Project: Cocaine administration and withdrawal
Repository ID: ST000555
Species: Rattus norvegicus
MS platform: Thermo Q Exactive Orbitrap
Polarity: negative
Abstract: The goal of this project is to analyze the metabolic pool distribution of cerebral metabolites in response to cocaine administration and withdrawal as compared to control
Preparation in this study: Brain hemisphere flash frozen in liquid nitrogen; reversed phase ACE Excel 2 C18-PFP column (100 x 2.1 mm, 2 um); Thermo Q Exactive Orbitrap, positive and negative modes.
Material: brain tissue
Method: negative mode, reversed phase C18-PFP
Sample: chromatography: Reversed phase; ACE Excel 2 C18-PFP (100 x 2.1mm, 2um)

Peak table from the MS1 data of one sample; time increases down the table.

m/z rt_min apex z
383.3 2.38 1.4e4 1
325.1 2.38 1.2e4 -
178.1 2.38 7.4e3 -
222.1 2.38 6.0e3 -
269.1 2.39 4.9e4 1
354.2 2.39 3.2e4 1
267.1 2.39 2.8e4 1
648.1 2.39 1.7e4 1
445.2 2.39 1.7e4 1
444.1 2.39 1.4e4 -
326.1 2.39 1.3e4 -
852.2 2.40 3.1e4 1
458.1 2.40 1.2e4 1
874.3 2.40 7.0e3 1
353.3 2.40 6.6e3 -
852.1 2.41 2.5e4 1
370.2 2.41 1.6e4 1
368.1 2.41 1.4e4 1
572.1 2.41 7.9e3 -
260.1 2.42 3.6e4 -
322.1 2.42 3.3e4 1
284.2 2.42 7.7e3 -
373.2 2.42 2.5e4 -
314.2 2.42 6.1e3 -
224.1 2.43 1.8e4 -
288.2 2.43 1.3e4 -
192.1 2.43 1.1e4 1
471.1 2.43 7.5e3 -
231.1 2.44 5.0e4 -
261.1 2.44 1.7e4 1
580.1 2.44 1.2e4 1
774.3 2.44 6.2e3 -
431.2 2.44 6.0e3 -
275.1 2.45 2.2e4 1
506.2 2.45 1.3e4 1
549.2 2.45 6.2e3 -
227.1 2.46 2.2e4 1
457.1 2.46 1.0e4 -
468.1 2.46 6.5e3 -
446.2 2.47 4.9e4 1
